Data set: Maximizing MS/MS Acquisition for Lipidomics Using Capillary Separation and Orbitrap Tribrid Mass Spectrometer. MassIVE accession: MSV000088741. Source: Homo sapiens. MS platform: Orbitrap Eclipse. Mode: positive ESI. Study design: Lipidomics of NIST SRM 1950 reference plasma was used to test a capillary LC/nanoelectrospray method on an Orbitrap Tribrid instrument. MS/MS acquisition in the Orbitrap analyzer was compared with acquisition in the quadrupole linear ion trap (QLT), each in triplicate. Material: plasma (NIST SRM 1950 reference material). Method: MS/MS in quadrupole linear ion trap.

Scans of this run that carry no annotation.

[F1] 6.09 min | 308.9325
291.0630 10
258.8750 17
241.1001 17
240.7820 26
172.9350 22
123.1640 14
104.9570 100
90.9680 83
80.9670 13
59.0490 98

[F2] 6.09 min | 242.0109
234.0520 10
216.0341 85
213.9590 23
175.9391 42
164.0940 14
159.9581 35
157.9241 100
126.0960 55
114.0701 31
86.1230 66

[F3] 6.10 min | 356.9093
288.9680 30
250.2021 33
220.8420 100
216.1640 45
202.0591 28
158.9330 18
143.1460 43
123.1421 33
90.8811 97
81.0471 16

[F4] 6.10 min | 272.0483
202.0870 13
164.0251 37
145.0500 11
140.1810 10
115.0480 11
102.1060 11
84.1200 13
81.0581 22
57.9660 100
56.9520 15

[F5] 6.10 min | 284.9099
268.9190 7
160.0171 8
159.0330 6
148.9970 15
144.9230 5
143.0250 5
99.0560 7
90.9940 37
84.0090 7
80.9560 100

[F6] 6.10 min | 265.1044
215.1031 27
202.0790 38
158.9720 64
145.0260 55
128.9141 38
123.1050 53
99.0400 49
84.1040 37
81.0240 100
57.0430 30

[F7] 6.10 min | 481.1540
344.9290 72
301.1021 53
271.0030 42
227.0600 100
218.9180 95
216.8921 96
158.9400 50
90.9530 69
82.9780 50
81.0080 46

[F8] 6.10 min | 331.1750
271.0461 22
262.7971 17
229.2070 15
202.9370 30
176.9570 15
134.8851 13
108.1460 36
98.9891 100
86.1160 13
80.9960 24

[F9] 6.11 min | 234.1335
217.1740 96
199.2010 22
173.0300 98
155.0390 100
111.0051 64
101.0731 24
84.0420 25
83.0161 22
81.0150 20
54.9470 21

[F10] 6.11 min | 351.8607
285.0331 12
284.0681 8
226.1420 10
202.0710 19
142.9790 11
123.1160 17
102.0760 20
99.0570 100
90.8860 10
80.9940 32

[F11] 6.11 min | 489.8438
366.0070 62
353.6630 46
349.0080 51
329.6891 61
325.7390 100
308.0270 50
226.9511 48
216.8551 57
159.0611 49
90.9780 75

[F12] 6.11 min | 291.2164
231.0011 37
215.0260 41
133.0611 41
104.9480 41
90.9240 52
84.1080 49
80.9601 51
65.0151 56
58.9210 37
56.9200 100
